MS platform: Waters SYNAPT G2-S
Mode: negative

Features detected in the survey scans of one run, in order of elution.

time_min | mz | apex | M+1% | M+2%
6.12 | 439.278 | 1.0e3 | - | -
6.12 | 688.487 | 1.0e3 | - | -
6.12 | 689.939 | 9.9e2 | - | -
6.12 | 688.838 | 9.8e2 | - | -
6.12 | 909.169 | 9.2e2 | - | -
6.12 | 437.752 | 7.7e2 | - | -
6.12 | 909.814 | 7.7e2 | - | -
6.12 | 438.359 | 7.5e2 | - | -
6.12 | 688.812 | 7.3e2 | - | -
6.12 | 909.020 | 7.2e2 | 105 | -
6.12 | 689.896 | 7.0e2 | - | -
6.12 | 437.625 | 6.3e2 | - | -
6.12 | 688.702 | 6.0e2 | 156 | -
6.12 | 435.250 | 5.6e2 | - | -
6.14 | 438.970 | 1.9e3 | - | -
6.14 | 438.084 | 1.5e3 | - | -
6.14 | 437.892 | 1.5e3 | - | -
6.14 | 437.800 | 1.4e3 | - | -
6.14 | 437.973 | 1.4e3 | 55 | -
6.14 | 438.655 | 1.3e3 | 112 | -
6.14 | 438.048 | 1.2e3 | - | -
6.14 | 439.311 | 1.2e3 | - | -
6.14 | 909.489 | 1.2e3 | - | -
6.14 | 438.004 | 1.2e3 | - | -
6.14 | 439.191 | 1.2e3 | - | -
6.14 | 439.343 | 1.1e3 | - | -
6.14 | 439.163 | 1.1e3 | - | -
6.14 | 439.059 | 1.0e3 | 81 | -
6.14 | 437.721 | 1.0e3 | - | -
6.14 | 688.632 | 1.0e3 | - | -
6.14 | 437.874 | 1.0e3 | - | -
6.14 | 909.084 | 9.7e2 | - | -
6.14 | 690.125 | 9.6e2 | - | -
6.14 | 437.700 | 8.6e2 | 98 | -
6.14 | 688.729 | 8.4e2 | - | -
6.14 | 689.778 | 7.4e2 | 105 | -
6.14 | 690.262 | 7.4e2 | - | -
6.14 | 909.544 | 6.5e2 | - | -
6.14 | 690.140 | 6.2e2 | - | -
6.14 | 690.378 | 6.2e2 | - | -
6.14 | 688.467 | 6.2e2 | 147 | -
6.14 | 688.761 | 6.1e2 | - | -
6.14 | 282.805 | 5.8e2 | - | -
6.16 | 402.166 | 2.2e3 | - | -
6.16 | 439.233 | 1.5e3 | - | -
6.16 | 437.766 | 1.0e3 | 116 | -
6.16 | 908.890 | 9.1e2 | 84 | -
6.16 | 439.218 | 8.7e2 | - | -
6.16 | 690.011 | 8.7e2 | 107 | -
6.16 | 689.072 | 7.6e2 | 70 | -
6.16 | 908.971 | 7.3e2 | - | -
6.16 | 909.688 | 5.9e2 | - | -
6.16 | 439.505 | 5.2e2 | - | -
6.16 | 909.046 | 5.1e2 | 150 | -
6.16 | 689.222 | 5.1e2 | - | -
6.16 | 439.414 | 5.0e2 | - | -
6.18 | 387.198 | 2.4e3 | - | -
6.18 | 439.209 | 1.4e3 | - | -
6.18 | 438.201 | 9.3e2 | - | -
6.18 | 437.859 | 8.6e2 | - | -
6.18 | 689.962 | 6.9e2 | - | -
6.18 | 689.860 | 6.7e2 | 197 | -
6.18 | 435.310 | 6.6e2 | - | -
6.19 | 381.154 | 2.6e3 | - | -
6.19 | 213.112 | 1.5e3 | - | -
6.19 | 439.104 | 8.2e2 | - | -
6.19 | 437.917 | 7.6e2 | - | -
6.21 | 495.214 | 7.2e2 | - | -
6.21 | 254.052 | 3.6e2 | - | -
6.23 | 387.161 | 2.1e3 | - | -
6.23 | 553.093 | 1.2e3 | - | -
6.26 | 210.112 | 2.8e3 | - | -
6.26 | 489.060 | 2.1e3 | - | -
6.26 | 401.176 | 1.9e3 | - | -
6.26 | 411.196 | 1.8e3 | - | -
6.26 | 419.222 | 1.6e3 | - | -
6.26 | 392.130 | 1.5e3 | - | -
6.26 | 301.198 | 1.0e3 | - | -
6.26 | 162.022 | 7.8e2 | - | -
6.26 | 557.124 | 7.0e2 | - | -
6.27 | 255.157 | 1.4e3 | - | -
6.27 | 513.062 | 7.3e2 | - | -
6.27 | 461.231 | 4.2e2 | - | -
6.27 | 204.029 | 3.2e2 | - | -
6.29 | 305.146 | 4.4e3 | - | -
6.29 | 113.024 | 2.8e3 | - | -
6.29 | 371.127 | 2.0e3 | - | -
6.29 | 399.161 | 1.1e3 | - | -
6.29 | 341.120 | 6.9e2 | - | -
6.29 | 153.018 | 2.8e2 | - | -
6.31 | 337.128 | 4.1e3 | - | -
6.31 | 411.160 | 2.3e3 | - | -
6.31 | 475.080 | 1.6e3 | - | -
6.31 | 427.156 | 1.1e3 | - | -
6.31 | 385.181 | 1.0e3 | - | -
6.31 | 351.013 | 9.1e2 | - | -
6.31 | 467.208 | 8.2e2 | - | -
6.31 | 266.138 | 7.3e2 | - | -
6.31 | 509.031 | 4.0e2 | - | -
6.31 | 481.201 | 3.3e2 | - | -
6.32 | 200.127 | 4.1e3 | - | -
6.32 | 212.127 | 3.0e3 | 17 | -
6.32 | 375.197 | 2.0e3 | - | -
6.32 | 196.096 | 1.7e3 | - | -
6.32 | 271.152 | 1.3e3 | - | -
6.32 | 425.175 | 1.1e3 | - | -
6.32 | 413.176 | 9.7e2 | - | -
6.32 | 285.075 | 9.1e2 | - | -
6.32 | 214.142 | 7.8e2 | - | -
6.32 | 361.182 | 7.3e2 | - | -
6.32 | 244.098 | 7.2e2 | - | -
6.32 | 433.201 | 6.8e2 | - | -
6.32 | 349.127 | 4.6e2 | - | -
6.32 | 367.007 | 3.8e2 | - | -
6.32 | 499.168 | 3.8e2 | - | -
6.32 | 204.979 | 2.5e2 | - | -
6.34 | 282.132 | 3.6e3 | - | -
6.34 | 297.167 | 2.6e3 | - | -
6.34 | 329.156 | 2.4e3 | - | -
6.34 | 407.165 | 1.1e3 | - | -
6.34 | 407.126 | 7.9e2 | - | -
6.34 | 462.104 | 4.5e2 | - | -
6.34 | 387.200 | 3.1e2 | - | -
6.34 | 311.145 | 3.0e2 | - | -
6.36 | 331.135 | 4.4e3 | - | -
6.36 | 175.023 | 3.0e3 | - | -
6.36 | 334.162 | 2.6e3 | - | -
6.36 | 193.034 | 1.4e3 | - | -
6.36 | 240.122 | 1.3e3 | - | -
6.36 | 215.126 | 1.3e3 | - | -
6.36 | 254.055 | 1.2e3 | - | -
6.36 | 489.095 | 1.2e3 | - | -
6.36 | 155.107 | 9.3e2 | - | -
6.36 | 455.186 | 7.9e2 | - | -
6.36 | 421.157 | 7.3e2 | - | -
6.36 | 399.198 | 6.8e2 | - | -
6.36 | 352.117 | 6.8e2 | - | -
6.36 | 318.136 | 4.0e2 | - | -
6.38 | 304.118 | 3.0e3 | - | -
6.38 | 429.171 | 2.0e3 | - | -
6.38 | 267.121 | 1.9e3 | - | -
6.38 | 389.176 | 1.2e3 | - | -
6.38 | 162.021 | 1.2e3 | - | -
6.38 | 719.801 | 9.7e2 | - | -
6.38 | 329.113 | 5.7e2 | - | -
6.38 | 453.172 | 3.9e2 | - | -
6.39 | 163.039 | 2.6e3 | - | -
6.39 | 249.114 | 1.9e3 | - | -
6.39 | 292.119 | 1.4e3 | - | -
6.39 | 263.126 | 9.7e2 | - | -
6.39 | 235.132 | 9.2e2 | - | -
6.39 | 367.171 | 8.4e2 | - | -
6.39 | 349.161 | 8.4e2 | - | -
6.39 | 367.011 | 5.7e2 | - | -
6.39 | 351.175 | 5.5e2 | - | -
6.39 | 354.188 | 4.5e2 | - | -
6.39 | 431.187 | 3.9e2 | - | -
6.41 | 257.079 | 2.8e3 | 20 | -
6.41 | 457.201 | 1.8e3 | - | -
6.41 | 356.149 | 1.7e3 | 33 | -
6.41 | 375.197 | 1.1e3 | - | -
6.41 | 135.044 | 1.0e3 | - | -
6.41 | 348.143 | 9.4e2 | - | -
6.41 | 389.212 | 6.4e2 | - | -
6.41 | 119.049 | 4.7e2 | - | -
6.41 | 667.072 | 2.7e2 | - | -
6.44 | 329.156 | 4.5e3 | - | -
6.44 | 367.044 | 6.1e2 | - | -
6.44 | 737.240 | 6.0e2 | - | -
6.44 | 378.156 | 4.7e2 | - | -
6.44 | 433.238 | 3.3e2 | - | -
6.46 | 283.058 | 4.2e3 | - | -
6.46 | 212.127 | 4.0e3 | - | -
6.46 | 241.085 | 3.3e3 | 23 | -
6.46 | 473.065 | 3.0e3 | - | -
6.46 | 364.176 | 2.4e3 | - | -
6.46 | 515.147 | 1.6e3 | - | -
6.46 | 267.121 | 1.4e3 | - | -
6.46 | 297.037 | 1.3e3 | - | -
6.46 | 440.987 | 1.1e3 | 21 | -
6.46 | 344.149 | 8.0e2 | - | -
6.46 | 392.132 | 5.0e2 | - | -
6.46 | 543.035 | 2.7e2 | - | -
6.47 | 643.084 | 1.5e3 | 24 | -
6.47 | 512.261 | 1.3e3 | 35 | -
6.47 | 309.133 | 7.2e2 | - | -
6.47 | 299.182 | 6.2e2 | - | -
6.47 | 400.993 | 5.7e2 | - | -
6.47 | 389.026 | 5.7e2 | - | -
6.47 | 681.034 | 5.6e2 | - | -
6.47 | 292.151 | 4.8e2 | - | -
6.47 | 412.199 | 4.0e2 | - | -
6.47 | 321.620 | 3.7e2 | - | -
6.47 | 565.205 | 3.3e2 | - | -
6.47 | 321.725 | 3.1e2 | - | -
6.47 | 443.220 | 3.0e2 | - | -
6.47 | 419.008 | 2.9e2 | - | -
6.49 | 215.127 | 3.5e3 | - | -
6.49 | 343.021 | 2.8e3 | 16 | -
6.49 | 665.066 | 2.5e3 | 33 | -
6.49 | 393.060 | 1.7e3 | - | -
6.49 | 495.215 | 1.5e3 | 36 | -
6.49 | 222.112 | 1.4e3 | - | -
6.49 | 379.008 | 1.3e3 | - | -
6.49 | 121.029 | 1.1e3 | - | -
6.49 | 255.157 | 1.1e3 | - | -
6.49 | 358.995 | 6.9e2 | - | -
6.49 | 362.159 | 6.5e2 | - | -
6.49 | 404.991 | 5.4e2 | - | -
6.49 | 261.111 | 4.6e2 | - | -
6.49 | 321.673 | 3.8e2 | - | -
6.49 | 426.155 | 3.6e2 | - | -
6.49 | 323.146 | 3.1e2 | - | -
6.49 | 321.658 | 2.6e2 | - | -
6.51 | 427.191 | 3.5e3 | 18 | -
6.51 | 245.046 | 2.8e3 | 14 | -
6.51 | 268.152 | 1.1e3 | - | -
6.51 | 691.172 | 9.4e2 | - | -
6.51 | 275.002 | 9.0e2 | - | -
6.51 | 660.110 | 8.7e2 | 31 | -
6.51 | 285.037 | 8.3e2 | - | -
6.51 | 417.205 | 6.8e2 | - | -
6.51 | 388.176 | 5.5e2 | - | -
6.51 | 375.160 | 4.3e2 | - | -
6.51 | 391.192 | 4.2e2 | - | -
6.51 | 321.017 | 2.7e2 | - | -
6.51 | 397.181 | 2.6e2 | - | -
6.52 | 256.153 | 3.7e3 | - | -
6.52 | 470.178 | 2.0e3 | 25 | -
6.52 | 385.180 | 1.6e3 | - | -
6.52 | 378.067 | 1.4e3 | 40 | -
6.52 | 201.112 | 1.4e3 | - | -
6.52 | 475.080 | 1.3e3 | - | -
6.52 | 295.151 | 1.2e3 | - | -
6.52 | 201.020 | 9.1e2 | - | -
6.52 | 397.143 | 8.2e2 | - | -
6.52 | 313.162 | 7.8e2 | - | -
6.52 | 239.090 | 5.0e2 | - | -
6.52 | 203.081 | 3.4e2 | - | -
6.52 | 282.171 | 2.9e2 | - | -
6.52 | 318.135 | 2.5e2 | - | -
6.54 | 467.186 | 4.5e3 | - | -
6.54 | 955.436 | 4.4e3 | 51 | -
6.54 | 270.168 | 3.6e3 | - | -
6.54 | 299.053 | 1.3e3 | - | -
6.54 | 419.222 | 1.3e3 | - | -
6.54 | 437.174 | 1.2e3 | - | -
6.54 | 349.197 | 8.8e2 | - | -
6.54 | 181.121 | 6.2e2 | - | -
6.54 | 281.172 | 5.0e2 | - | -
6.54 | 541.020 | 4.6e2 | - | -
6.54 | 284.030 | 2.5e2 | - | -
6.56 | 319.045 | 2.2e3 | - | -
6.56 | 345.146 | 7.3e2 | - | -
6.56 | 373.182 | 5.4e2 | - | -
6.56 | 465.209 | 4.4e2 | - | -
6.56 | 337.082 | 3.8e2 | - | -
6.56 | 285.168 | 2.4e2 | - | -
6.58 | 376.138 | 2.6e3 | - | -
6.58 | 149.059 | 2.6e3 | - | -
6.58 | 403.227 | 1.9e3 | - | -
6.58 | 236.091 | 1.4e3 | - | -
6.58 | 429.206 | 1.2e3 | 27 | -
6.58 | 403.192 | 7.8e2 | - | -
6.58 | 499.167 | 5.8e2 | - | -
6.58 | 555.035 | 5.5e2 | - | -
6.58 | 403.089 | 4.1e2 | - | -
6.58 | 362.152 | 3.2e2 | - | -
6.58 | 441.207 | 3.0e2 | - | -
6.59 | 413.212 | 3.4e3 | - | -
6.59 | 225.148 | 2.6e3 | - | -
6.59 | 162.022 | 2.4e3 | - | -
6.59 | 199.132 | 2.1e3 | - | -
6.59 | 193.033 | 1.7e3 | - | -
6.59 | 288.124 | 1.4e3 | - | -
6.59 | 316.119 | 1.0e3 | - | -
6.59 | 373.139 | 8.6e2 | - | -
6.59 | 245.010 | 7.7e2 | - | -
6.59 | 343.136 | 6.1e2 | - | -
6.59 | 341.153 | 4.2e2 | - | -
6.59 | 423.159 | 3.9e2 | - | -
6.59 | 249.110 | 3.4e2 | - | -
6.62 | 225.111 | 2.4e3 | - | -
6.62 | 227.127 | 2.0e3 | - | -
6.62 | 266.137 | 1.6e3 | - | -
6.62 | 251.126 | 9.6e2 | - | -
6.62 | 459.218 | 7.1e2 | - | -
6.62 | 314.103 | 6.8e2 | - | -
6.62 | 393.187 | 4.8e2 | - | -
6.62 | 427.230 | 2.5e2 | - | -
6.64 | 327.213 | 3.9e3 | 21 | -
6.64 | 270.168 | 3.5e3 | - | -
6.64 | 351.144 | 2.9e3 | - | -
6.64 | 425.175 | 2.2e3 | 30 | -
6.64 | 356.149 | 1.8e3 | 37 | -
6.64 | 513.133 | 1.7e3 | 38 | -
6.64 | 377.145 | 8.6e2 | - | -
6.64 | 720.979 | 7.5e2 | - | -
6.64 | 283.188 | 5.8e2 | - | -
6.64 | 367.206 | 5.5e2 | - | -
6.64 | 387.161 | 4.3e2 | - | -
6.64 | 352.007 | 3.6e2 | - | -
6.66 | 271.152 | 1.5e3 | - | -
6.66 | 369.117 | 1.3e3 | - | -
6.66 | 150.063 | 3.6e2 | - | -
6.66 | 441.078 | 3.2e2 | - | -
6.66 | 447.197 | 2.9e2 | - | -
6.67 | 157.122 | 2.9e3 | - | -
6.67 | 451.154 | 1.4e3 | - | -
6.67 | 365.155 | 1.0e3 | - | -
6.67 | 120.996 | 9.2e2 | - | -
6.67 | 467.222 | 8.6e2 | - | -
6.67 | 273.168 | 8.5e2 | - | -
6.67 | 155.106 | 8.1e2 | - | -
6.67 | 127.112 | 6.9e2 | - | -
6.67 | 425.211 | 6.6e2 | - | -
6.67 | 333.145 | 5.7e2 | - | -
6.67 | 209.117 | 5.7e2 | - | -
6.67 | 233.091 | 4.2e2 | - | -
6.67 | 973.171 | 3.7e2 | - | -
6.67 | 365.161 | 2.9e2 | - | -
6.69 | 254.137 | 4.0e3 | - | -
6.69 | 307.028 | 1.4e3 | - | -
6.69 | 263.126 | 1.3e3 | - | -
6.69 | 267.157 | 1.1e3 | - | -
6.69 | 346.164 | 1.0e3 | - | -
6.69 | 381.182 | 6.8e2 | - | -
6.69 | 468.946 | 4.7e2 | - | -
6.69 | 536.242 | 4.2e2 | - | -
6.69 | 179.106 | 3.2e2 | - | -
6.69 | 429.246 | 3.0e2 | - | -
6.69 | 349.126 | 2.4e2 | - | -
6.71 | 242.174 | 3.5e3 | - | -
6.71 | 238.106 | 2.7e3 | - | -
6.71 | 417.207 | 2.0e3 | 30 | -
6.71 | 227.126 | 1.9e3 | - | -
6.71 | 509.233 | 7.6e2 | - | -
6.71 | 272.050 | 3.3e2 | - | -
6.71 | 395.202 | 3.1e2 | - | -
6.72 | 265.142 | 2.9e3 | - | -
6.72 | 197.153 | 1.6e3 | - | -
6.72 | 464.176 | 1.1e3 | - | -
6.72 | 429.207 | 1.0e3 | - | -
6.72 | 313.116 | 9.7e2 | - | -
6.72 | 282.167 | 9.2e2 | - | -
6.72 | 288.088 | 9.1e2 | - | -
6.72 | 403.192 | 4.8e2 | - | -
6.72 | 268.035 | 4.0e2 | - | -
6.72 | 378.158 | 3.0e2 | - | -
6.72 | 218.995 | 2.4e2 | - | -
6.74 | 199.132 | 2.3e3 | - | -
6.74 | 294.168 | 1.9e3 | - | -
6.74 | 248.126 | 8.9e2 | - | -
6.74 | 225.147 | 6.8e2 | - | -
6.74 | 257.173 | 5.4e2 | - | -
6.74 | 290.997 | 4.9e2 | - | -
6.74 | 551.241 | 4.3e2 | - | -
6.74 | 299.184 | 3.8e2 | - | -
6.76 | 401.212 | 4.0e3 | - | -
6.76 | 285.038 | 1.7e3 | 23 | -
6.76 | 393.023 | 1.6e3 | - | -
6.76 | 313.068 | 7.0e2 | - | -
6.76 | 539.241 | 7.0e2 | - | -
6.76 | 352.000 | 7.0e2 | - | -
6.76 | 217.015 | 6.7e2 | - | -
6.76 | 257.137 | 5.1e2 | - | -
6.76 | 339.051 | 4.5e2 | - | -
6.76 | 310.163 | 2.6e2 | - | -
6.78 | 268.153 | 3.1e3 | 16 | -
6.78 | 403.228 | 2.8e3 | 20 | -
6.78 | 345.151 | 1.7e3 | - | -
6.78 | 370.980 | 1.4e3 | - | -
6.78 | 178.982 | 1.0e3 | - | -
6.78 | 253.142 | 9.4e2 | - | -
6.78 | 275.127 | 7.5e2 | - | -
6.78 | 362.141 | 7.3e2 | - | -
6.78 | 239.127 | 7.1e2 | - | -
6.78 | 319.024 | 3.5e2 | - | -
6.78 | 315.177 | 3.5e2 | - | -
6.78 | 411.069 | 3.2e2 | - | -
6.78 | 204.028 | 2.7e2 | - | -
6.80 | 364.993 | 2.7e3 | 17 | -
6.80 | 337.034 | 2.3e3 | 20 | -
6.80 | 599.334 | 1.8e3 | - | -
6.80 | 363.144 | 1.8e3 | - | -
6.80 | 281.136 | 1.7e3 | 23 | -
6.80 | 270.169 | 1.3e3 | - | -
6.80 | 509.267 | 1.2e3 | - | -
6.80 | 381.186 | 1.1e3 | - | -
6.80 | 409.181 | 1.0e3 | - | -
6.80 | 404.168 | 9.1e2 | - | -
6.80 | 362.065 | 8.3e2 | - | -
6.80 | 243.031 | 7.6e2 | - | -
6.80 | 362.146 | 5.2e2 | - | -
6.80 | 247.008 | 4.9e2 | - | -
6.80 | 267.089 | 3.7e2 | - | -
6.82 | 255.158 | 4.3e3 | - | -
6.82 | 288.124 | 1.3e3 | 19 | -
6.82 | 215.127 | 1.1e3 | - | -
6.82 | 358.164 | 4.3e2 | - | -
